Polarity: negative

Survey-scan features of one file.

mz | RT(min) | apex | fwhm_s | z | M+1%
272.785 | 0.10 | 1.5e1 | 5 | - | -
671.563 | 0.12 | 1.6e1 | 4 | - | -
222.816 | 0.14 | 2.0e1 | 9 | - | -
296.789 | 0.15 | 2.2e1 | 4 | - | -
533.679 | 0.15 | 1.7e1 | 6 | - | -
344.836 | 0.17 | 1.8e1 | 14 | - | -
439.670 | 0.17 | 1.7e1 | 9 | - | -
506.607 | 0.19 | 2.7e1 | 7 | - | -
219.819 | 0.22 | 1.6e1 | 13 | - | -
145.894 | 0.22 | 1.5e1 | 12 | - | -
741.457 | 0.22 | 1.1e1 | 11 | - | -
418.670 | 0.22 | 1.0e1 | 5 | - | -
365.704 | 0.24 | 3.2e1 | 7 | - | -
220.821 | 0.24 | 2.4e1 | 17 | - | -
247.935 | 0.24 | 2.0e1 | 7 | - | -
379.699 | 0.24 | 1.5e1 | 7 | - | -
188.877 | 0.26 | 2.0e1 | 15 | - | -
145.892 | 0.26 | 1.4e1 | 6 | - | -
189.882 | 0.26 | 1.0e1 | 6 | - | -
452.649 | 0.27 | 1.9e1 | 8 | - | -
526.703 | 0.27 | 1.7e1 | 11 | - | -
430.661 | 0.27 | 1.4e1 | 9 | - | -
250.862 | 0.27 | 9.1e0 | 10 | - | -
359.712 | 0.29 | 2.6e1 | 4 | - | -
602.559 | 0.29 | 2.4e1 | 6 | - | -
445.670 | 0.29 | 2.2e1 | 12 | - | -
451.655 | 0.29 | 2.1e1 | 10 | - | -
376.699 | 0.29 | 1.5e1 | 14 | - | -
391.816 | 0.29 | 1.3e1 | 8 | - | -
273.789 | 0.31 | 1.3e1 | 6 | - | -
234.866 | 0.31 | 1.2e1 | 6 | - | -
524.683 | 0.31 | 1.1e1 | 9 | - | -
404.689 | 0.32 | 1.7e1 | 8 | - | -
187.883 | 0.34 | 1.3e1 | 9 | - | -
289.773 | 0.34 | 1.0e1 | 11 | - | -
102.934 | 0.36 | 1.4e1 | 6 | - | -
237.870 | 0.36 | 1.2e1 | 9 | - | -
385.711 | 0.36 | 1.0e1 | 7 | - | -
416.774 | 0.36 | 9.5e0 | 10 | - | -
238.859 | 0.37 | 2.0e1 | 12 | - | -
682.576 | 0.37 | 9.5e0 | 8 | - | -
394.813 | 0.39 | 2.5e1 | 26 | - | -
247.931 | 0.39 | 2.3e1 | 18 | - | -
533.697 | 0.39 | 2.1e1 | 14 | - | -
438.677 | 0.39 | 1.9e1 | 13 | - | -
274.792 | 0.39 | 1.5e1 | 22 | - | -
148.895 | 0.39 | 1.3e1 | 13 | - | -
100.929 | 0.39 | 9.2e0 | 7 | - | -
358.720 | 0.41 | 2.8e1 | 12 | - | -
214.825 | 0.41 | 1.6e1 | 18 | - | -
359.714 | 0.43 | 3.1e1 | 6 | - | -
446.663 | 0.43 | 2.6e1 | 16 | - | -
296.785 | 0.43 | 2.4e1 | 12 | - | -
393.814 | 0.43 | 1.9e1 | 8 | - | -
368.705 | 0.43 | 1.7e1 | 6 | - | -
418.785 | 0.43 | 1.3e1 | 13 | - | -
374.689 | 0.43 | 1.2e1 | 7 | - | -
316.767 | 0.44 | 2.5e1 | 11 | - | -
453.665 | 0.44 | 2.5e1 | 8 | - | -
272.785 | 0.44 | 2.1e1 | 9 | - | -
527.701 | 0.44 | 1.5e1 | 5 | - | -
140.893 | 0.46 | 2.8e1 | 31 | - | -
218.817 | 0.46 | 2.1e1 | 11 | - | -
529.689 | 0.46 | 1.8e1 | 6 | - | -
188.883 | 0.46 | 1.7e1 | 16 | - | -
239.858 | 0.46 | 9.2e0 | 7 | - | -
361.710 | 0.48 | 3.2e1 | 14 | - | -
190.883 | 0.49 | 3.1e1 | 18 | - | -
482.673 | 0.49 | 2.0e1 | 6 | - | -
187.877 | 0.49 | 1.6e1 | 9 | - | -
503.717 | 0.49 | 1.3e1 | 12 | - | -
401.705 | 0.49 | 1.2e1 | 8 | - | -
450.662 | 0.51 | 3.3e1 | 11 | - | -
102.929 | 0.51 | 1.4e1 | 8 | - | -
685.473 | 0.51 | 1.4e1 | 7 | - | -
368.718 | 0.53 | 2.4e1 | 13 | - | -
219.818 | 0.53 | 1.8e1 | 9 | - | -
299.778 | 0.56 | 3.4e1 | 31 | - | -
298.778 | 0.56 | 3.4e1 | 14 | - | -
554.627 | 0.56 | 1.7e1 | 7 | - | -
298.785 | 0.58 | 3.4e1 | 6 | - | -
447.665 | 0.58 | 2.8e1 | 16 | - | -
452.663 | 0.58 | 2.6e1 | 11 | - | -
366.699 | 0.58 | 2.2e1 | 6 | - | -
396.824 | 0.58 | 2.0e1 | 7 | - | -
393.821 | 0.58 | 1.9e1 | 5 | - | -
592.553 | 0.58 | 1.6e1 | 10 | - | -
190.879 | 0.60 | 2.1e1 | 8 | - | -
142.886 | 0.60 | 1.8e1 | 7 | - | -
247.927 | 0.61 | 2.4e1 | 12 | - | -
440.673 | 0.61 | 2.0e1 | 6 | - | -
511.615 | 0.61 | 1.8e1 | 7 | - | -
510.603 | 0.61 | 1.6e1 | 6 | - | -
166.885 | 0.61 | 1.4e1 | 6 | - | -
336.773 | 0.61 | 9.1e0 | 7 | - | -
140.898 | 0.63 | 2.1e1 | 10 | - | -
102.933 | 0.63 | 2.0e1 | 11 | - | -
357.706 | 0.63 | 1.5e1 | 7 | - | -
800.920 | 0.97 | 3.5e1 | 10 | - | -
342.850 | 0.99 | 3.3e1 | 11 | - | -
393.897 | 1.02 | 3.5e1 | 8 | - | -
251.922 | 1.02 | 2.7e1 | 9 | - | -
448.815 | 1.05 | 3.4e1 | 9 | - | -
624.952 | 1.05 | 2.1e1 | 6 | - | -
697.912 | 1.07 | 3.5e1 | 8 | - | -
436.253 | 1.07 | 2.8e1 | 7 | - | -
732.883 | 1.09 | 3.2e1 | 9 | - | -
660.904 | 1.09 | 3.1e1 | 11 | - | -
264.918 | 1.09 | 2.7e1 | 9 | - | -
945.774 | 1.09 | 2.7e1 | 5 | - | -
375.860 | 1.09 | 2.5e1 | 6 | - | -
143.893 | 1.11 | 3.3e1 | 20 | - | -
264.922 | 1.11 | 3.3e1 | 9 | - | -
246.851 | 1.11 | 3.3e1 | 8 | - | -
345.899 | 1.11 | 2.8e1 | 5 | - | -
178.012 | 1.11 | 2.6e1 | 8 | - | -
410.777 | 1.11 | 2.5e1 | 9 | - | -
259.004 | 1.12 | 2.6e1 | 8 | - | -
334.814 | 1.16 | 3.3e1 | 9 | - | -
302.777 | 1.16 | 2.9e1 | 5 | - | -
242.854 | 1.17 | 3.4e1 | 19 | - | -
537.954 | 1.17 | 3.0e1 | 6 | - | -
331.815 | 1.17 | 2.0e1 | 8 | - | -
240.855 | 1.21 | 3.5e1 | 12 | - | -
137.002 | 1.21 | 2.5e1 | 18 | - | -
307.773 | 1.22 | 3.2e1 | 13 | - | -
770.024 | 1.22 | 2.8e1 | 7 | - | -
243.847 | 1.26 | 2.4e1 | 7 | - | -
246.848 | 1.28 | 3.5e1 | 13 | - | -
305.777 | 1.31 | 3.6e1 | 7 | - | -
633.830 | 1.31 | 2.0e1 | 8 | - | -
930.974 | 1.36 | 3.3e1 | 11 | - | -
310.772 | 1.36 | 2.9e1 | 8 | - | -
627.949 | 1.38 | 2.7e1 | 11 | - | -
492.942 | 1.50 | 3.2e1 | 7 | - | -
128.030 | 1.56 | 3.5e1 | 5 | - | -
418.857 | 1.60 | 3.0e1 | 6 | - | -
763.194 | 1.62 | 3.6e1 | 6 | - | -
431.809 | 1.62 | 3.2e1 | 5 | - | -
417.932 | 1.62 | 3.2e1 | 5 | - | -
395.933 | 1.62 | 2.9e1 | 4 | - | -
406.929 | 1.62 | 2.6e1 | 9 | - | -
403.777 | 1.63 | 3.0e1 | 7 | - | -
433.816 | 1.63 | 2.0e1 | 5 | - | -
429.815 | 1.65 | 3.5e1 | 4 | - | -
392.827 | 1.65 | 1.8e1 | 9 | - | -
243.848 | 1.67 | 2.8e1 | 10 | - | -
238.859 | 1.67 | 2.8e1 | 26 | - | -
478.698 | 1.67 | 1.9e1 | 7 | - | -
310.774 | 1.70 | 3.2e1 | 15 | - | -
299.781 | 1.70 | 2.6e1 | 8 | - | -
143.892 | 1.70 | 2.2e1 | 17 | - | -
362.710 | 1.73 | 3.3e1 | 10 | - | -
361.706 | 1.73 | 2.3e1 | 7 | - | -
140.896 | 1.73 | 1.9e1 | 17 | - | -
365.704 | 1.73 | 1.8e1 | 7 | - | -
508.608 | 1.73 | 1.7e1 | 12 | - | -
363.707 | 1.75 | 3.4e1 | 6 | - | -
247.931 | 1.75 | 2.4e1 | 30 | - | -
437.725 | 1.79 | 2.2e1 | 6 | - | -
148.894 | 1.79 | 1.7e1 | 8 | - | -
102.930 | 1.82 | 1.5e1 | 7 | - | -
190.884 | 1.84 | 1.7e1 | 13 | - | -
736.992 | 1.85 | 2.5e1 | 7 | - | -
236.862 | 1.87 | 1.8e1 | 12 | - | -
239.860 | 1.87 | 1.4e1 | 7 | - | -
145.892 | 1.92 | 1.7e1 | 45 | - | -
148.900 | 1.94 | 1.4e1 | 10 | - | -
273.785 | 1.94 | 1.3e1 | 10 | - | -
242.853 | 1.96 | 3.0e1 | 22 | - | -
143.894 | 1.96 | 2.4e1 | 23 | - | -
240.858 | 1.99 | 3.5e1 | 31 | - | -
494.776 | 2.01 | 2.0e1 | 8 | - | -
300.781 | 2.02 | 3.0e1 | 14 | - | -
144.890 | 2.02 | 2.8e1 | 10 | - | -
429.800 | 2.04 | 2.4e1 | 8 | - | -
240.862 | 2.06 | 3.4e1 | 9 | - | -
166.884 | 2.06 | 1.7e1 | 15 | - | -
276.793 | 2.07 | 1.2e1 | 11 | - | -
303.781 | 2.09 | 3.4e1 | 7 | - | -
142.889 | 2.09 | 2.1e1 | 24 | - | -
217.821 | 2.09 | 1.5e1 | 8 | - | -
392.815 | 2.11 | 2.3e1 | 10 | - | -
363.707 | 2.11 | 2.1e1 | 9 | - | -
322.747 | 2.11 | 1.7e1 | 16 | - | -
592.573 | 2.11 | 1.7e1 | 13 | - | -
667.054 | 2.11 | 1.3e1 | 8 | - | -
301.775 | 2.13 | 3.5e1 | 24 | - | -
362.713 | 2.13 | 3.4e1 | 13 | - | -
364.715 | 2.13 | 2.8e1 | 8 | - | -
190.882 | 2.14 | 2.2e1 | 12 | - | -
140.896 | 2.14 | 1.8e1 | 10 | - | -
296.777 | 2.16 | 1.6e1 | 15 | - | -
504.609 | 2.16 | 1.4e1 | 6 | - | -
246.926 | 2.18 | 3.2e1 | 15 | - | -
366.710 | 2.18 | 2.4e1 | 10 | - | -
137.003 | 2.19 | 2.7e1 | 31 | - | -
340.850 | 2.19 | 1.6e1 | 13 | - | -
363.713 | 2.24 | 2.3e1 | 6 | - | -
259.824 | 2.24 | 1.2e1 | 12 | - | -
238.862 | 2.26 | 1.9e1 | 13 | - | -
299.775 | 2.28 | 2.4e1 | 13 | - | -
309.769 | 2.28 | 2.3e1 | 9 | - | -
312.775 | 2.28 | 1.7e1 | 17 | - | -
247.932 | 2.30 | 2.2e1 | 19 | - | -
394.817 | 2.30 | 1.9e1 | 7 | - | -
239.865 | 2.30 | 1.8e1 | 14 | - | -
187.882 | 2.30 | 1.4e1 | 14 | - | -
166.887 | 2.33 | 1.5e1 | 11 | - | -
184.882 | 2.33 | 1.5e1 | 17 | - | -
319.754 | 2.35 | 1.0e1 | 10 | - | -
242.855 | 2.36 | 2.6e1 | 17 | - | -
529.717 | 2.36 | 1.8e1 | 7 | - | -
344.847 | 2.36 | 1.7e1 | 15 | - | -
624.624 | 2.36 | 1.4e1 | 8 | - | -
137.004 | 2.38 | 2.8e1 | 8 | - | -
429.780 | 2.38 | 2.0e1 | 16 | - | -
527.704 | 2.38 | 1.3e1 | 8 | - | -
220.822 | 2.40 | 2.4e1 | 22 | - | -
101.961 | 2.40 | 1.1e1 | 8 | - | -
301.781 | 2.41 | 3.2e1 | 9 | - | -
391.802 | 2.41 | 2.1e1 | 6 | - | -
364.705 | 2.43 | 3.1e1 | 14 | - | -
365.709 | 2.43 | 2.4e1 | 7 | - | -
217.822 | 2.43 | 1.8e1 | 7 | - | -
214.826 | 2.43 | 1.8e1 | 11 | - | -
240.860 | 2.45 | 3.3e1 | 13 | - | -
102.930 | 2.45 | 1.4e1 | 30 | - | -
143.895 | 2.48 | 2.8e1 | 13 | - | -
340.850 | 2.48 | 2.2e1 | 7 | - | -
503.703 | 2.48 | 9.9e0 | 5 | - | -
144.893 | 2.50 | 2.9e1 | 28 | - | -
163.885 | 2.50 | 2.0e1 | 11 | - | -
142.890 | 2.50 | 1.5e1 | 5 | - | -
390.813 | 2.52 | 1.6e1 | 10 | - | -
603.586 | 2.52 | 1.2e1 | 10 | - | -
664.842 | 2.55 | 3.5e1 | 4 | - | -
220.824 | 2.55 | 2.2e1 | 9 | - | -
454.671 | 2.55 | 1.6e1 | 14 | - | -
535.676 | 2.55 | 1.4e1 | 9 | - | -
454.759 | 2.55 | 1.1e1 | 6 | - | -
190.880 | 2.57 | 2.3e1 | 19 | - | -
216.821 | 2.57 | 1.2e1 | 12 | - | -
392.818 | 2.59 | 2.2e1 | 7 | - | -
450.743 | 2.59 | 2.1e1 | 7 | - | -
148.895 | 2.59 | 1.6e1 | 6 | - | -
187.882 | 2.59 | 1.5e1 | 11 | - | -
490.748 | 2.59 | 1.4e1 | 10 | - | -
393.807 | 2.59 | 1.2e1 | 7 | - | -
238.865 | 2.60 | 2.0e1 | 6 | - | -
166.888 | 2.60 | 1.9e1 | 16 | - | -
216.818 | 2.60 | 1.5e1 | 7 | - | -
184.885 | 2.64 | 1.9e1 | 23 | - | -
218.816 | 2.64 | 1.3e1 | 6 | - | -
401.803 | 2.65 | 1.4e1 | 5 | - | -
513.596 | 2.65 | 1.0e1 | 7 | - | -
174.887 | 2.65 | 9.7e0 | 9 | - | -
416.756 | 2.65 | 9.5e0 | 11 | - | -
359.708 | 2.67 | 2.1e1 | 7 | - | -
241.854 | 2.67 | 1.4e1 | 8 | - | -
214.828 | 2.67 | 1.1e1 | 11 | - | -
362.712 | 2.69 | 3.2e1 | 10 | - | -
361.712 | 2.69 | 2.6e1 | 8 | - | -
246.853 | 2.69 | 2.4e1 | 12 | - | -
390.804 | 2.69 | 2.3e1 | 15 | - | -
238.860 | 2.69 | 2.0e1 | 7 | - | -
102.934 | 2.69 | 1.9e1 | 8 | - | -
508.594 | 2.69 | 1.1e1 | 12 | - | -
143.890 | 2.70 | 2.5e1 | 9 | - | -
529.687 | 2.70 | 1.6e1 | 6 | - | -
488.771 | 2.70 | 1.1e1 | 10 | - | -
270.853 | 2.72 | 2.3e1 | 23 | - | -
309.773 | 2.72 | 2.0e1 | 6 | - | -
148.897 | 2.72 | 1.9e1 | 12 | - | -
320.750 | 2.72 | 1.6e1 | 20 | - | -
188.882 | 2.72 | 1.4e1 | 11 | - | -
275.783 | 2.74 | 1.2e1 | 5 | - | -
298.787 | 2.76 | 2.9e1 | 7 | - | -
137.005 | 2.76 | 2.8e1 | 29 | - | -
202.890 | 2.77 | 1.9e1 | 6 | - | -
219.819 | 2.77 | 1.1e1 | 7 | - | -
248.849 | 2.77 | 1.1e1 | 9 | - | -
217.821 | 2.79 | 1.9e1 | 6 | - | -
396.816 | 2.84 | 1.7e1 | 7 | - | -
276.783 | 2.84 | 1.5e1 | 7 | - | -
240.857 | 2.86 | 3.5e1 | 9 | - | -
137.002 | 2.86 | 2.8e1 | 47 | - | -
220.824 | 2.86 | 2.4e1 | 10 | - | -
148.893 | 2.86 | 2.1e1 | 14 | - | -
298.782 | 2.87 | 2.5e1 | 16 | - | -
145.892 | 2.87 | 1.7e1 | 45 | - | -
452.664 | 2.89 | 2.5e1 | 13 | - | -
163.887 | 2.89 | 2.0e1 | 21 | - | -
190.883 | 2.91 | 2.7e1 | 36 | - | -
143.895 | 2.91 | 2.4e1 | 9 | - | -
492.729 | 2.91 | 1.8e1 | 8 | - | -
299.775 | 2.93 | 2.6e1 | 17 | - | -
244.846 | 2.93 | 2.5e1 | 22 | - | -
238.860 | 2.93 | 1.8e1 | 7 | - | -
450.751 | 2.93 | 1.2e1 | 6 | - | -
391.828 | 2.93 | 9.1e0 | 8 | - | -
188.882 | 2.94 | 1.7e1 | 21 | - | -
184.882 | 2.94 | 1.6e1 | 16 | - | -
214.823 | 2.96 | 1.1e1 | 11 | - | -
102.932 | 2.98 | 2.1e1 | 10 | - | -
360.713 | 2.99 | 2.9e1 | 8 | - | -
246.846 | 2.99 | 2.7e1 | 20 | - | -
447.664 | 2.99 | 1.8e1 | 9 | - | -
270.861 | 3.01 | 2.5e1 | 10 | - | -
296.788 | 3.01 | 1.9e1 | 7 | - | -
508.593 | 3.01 | 1.8e1 | 9 | - | -
598.627 | 3.01 | 1.7e1 | 7 | - | -
237.862 | 3.01 | 1.0e1 | 5 | - | -
142.891 | 3.03 | 2.3e1 | 35 | - | -
429.795 | 3.03 | 1.6e1 | 5 | - | -
242.859 | 3.04 | 2.5e1 | 9 | - | -
140.894 | 3.04 | 2.4e1 | 63 | - | -
340.846 | 3.06 | 2.0e1 | 15 | - | -
451.657 | 3.06 | 1.8e1 | 11 | - | -
244.850 | 3.08 | 2.3e1 | 18 | - | -
310.779 | 3.10 | 3.1e1 | 7 | - | -
298.790 | 3.10 | 2.4e1 | 8 | - | -
429.785 | 3.10 | 2.1e1 | 15 | - | -
248.853 | 3.10 | 1.2e1 | 10 | - | -
146.928 | 3.10 | 1.2e1 | 9 | - | -
166.884 | 3.11 | 2.2e1 | 9 | - | -
365.704 | 3.11 | 2.1e1 | 12 | - | -
448.659 | 3.13 | 2.4e1 | 8 | - | -
202.887 | 3.13 | 2.1e1 | 26 | - | -
218.817 | 3.13 | 1.8e1 | 9 | - | -
402.699 | 3.15 | 1.5e1 | 11 | - | -
361.711 | 3.18 | 2.3e1 | 8 | - | -
247.933 | 3.18 | 1.8e1 | 7 | - | -
102.929 | 3.18 | 1.5e1 | 11 | - | -
189.879 | 3.18 | 1.4e1 | 10 | - | -
143.892 | 3.20 | 3.0e1 | 17 | - | -
242.856 | 3.20 | 2.9e1 | 8 | - | -
453.668 | 3.20 | 1.9e1 | 8 | - | -
404.701 | 3.20 | 1.2e1 | 7 | - | -
563.643 | 3.20 | 1.2e1 | 9 | - | -
342.837 | 3.20 | 1.1e1 | 8 | - | -
494.719 | 3.23 | 1.9e1 | 8 | - | -
488.770 | 3.23 | 1.2e1 | 5 | - | -
270.783 | 3.23 | 9.6e0 | 6 | - | -
246.932 | 3.25 | 3.0e1 | 11 | - | -
220.825 | 3.25 | 2.2e1 | 10 | - | -
102.932 | 3.25 | 1.9e1 | 6 | - | -
166.888 | 3.25 | 1.8e1 | 6 | - | -
299.777 | 3.28 | 2.9e1 | 9 | - | -
635.589 | 3.28 | 1.1e1 | 9 | - | -
454.662 | 3.37 | 2.7e1 | 11 | - | -
238.863 | 3.40 | 1.9e1 | 23 | - | -
188.881 | 3.42 | 1.5e1 | 8 | - | -
163.885 | 3.42 | 1.4e1 | 7 | - | -
310.776 | 3.44 | 3.3e1 | 7 | - | -
143.890 | 3.44 | 2.1e1 | 8 | - | -
187.881 | 3.44 | 1.8e1 | 6 | - | -
505.601 | 3.44 | 1.6e1 | 4 | - | -
144.892 | 3.45 | 3.0e1 | 12 | - | -
202.886 | 3.45 | 2.2e1 | 7 | - | -
507.604 | 3.45 | 1.5e1 | 5 | - | -
143.893 | 3.62 | 2.1e1 | 4 | - | -
146.895 | 3.67 | 3.6e1 | 18 | - | -
137.003 | 3.67 | 2.8e1 | 14 | - | -
190.887 | 3.67 | 2.1e1 | 7 | - | -
166.886 | 3.67 | 1.5e1 | 12 | - | -
220.825 | 3.71 | 2.6e1 | 8 | - | -
238.861 | 3.71 | 1.8e1 | 9 | - | -
248.930 | 3.74 | 3.2e1 | 11 | - | -
307.775 | 3.76 | 3.4e1 | 14 | - | -
144.891 | 3.76 | 3.1e1 | 27 | - | -
140.895 | 3.76 | 2.2e1 | 10 | - | -
450.650 | 3.76 | 1.9e1 | 7 | - | -
360.713 | 3.78 | 2.3e1 | 6 | - | -
146.892 | 3.79 | 3.5e1 | 10 | - | -
310.771 | 3.79 | 3.1e1 | 11 | - | -
299.784 | 3.79 | 2.2e1 | 9 | - | -
506.600 | 3.79 | 1.4e1 | 4 | - | -
146.926 | 3.84 | 1.1e1 | 6 | - | -
246.931 | 3.86 | 3.5e1 | 9 | - | -
248.933 | 3.93 | 3.6e1 | 14 | - | -
310.771 | 3.96 | 3.0e1 | 5 | - | -
246.850 | 3.98 | 2.7e1 | 26 | - | -
140.893 | 3.98 | 2.3e1 | 23 | - | -
509.601 | 4.00 | 1.4e1 | 8 | - | -
270.857 | 4.01 | 2.9e1 | 5 | - | -
137.002 | 4.03 | 2.6e1 | 8 | - | -
864.171 | 4.03 | 2.0e1 | 8 | - | -
250.936 | 4.06 | 3.6e1 | 12 | - | -
301.775 | 4.06 | 3.3e1 | 30 | - | -
248.929 | 4.08 | 3.3e1 | 11 | - | -
242.853 | 4.08 | 2.3e1 | 11 | - | -
148.895 | 4.08 | 1.9e1 | 17 | - | -
591.100 | 4.08 | 1.4e1 | 4 | - | -
720.128 | 4.10 | 3.5e1 | 4 | - | -
360.713 | 4.10 | 2.7e1 | 7 | - | -
504.596 | 4.10 | 1.5e1 | 8 | - | -
393.811 | 4.12 | 1.3e1 | 7 | - | -
362.715 | 4.13 | 3.5e1 | 8 | - | -
250.931 | 4.13 | 3.2e1 | 10 | - | -
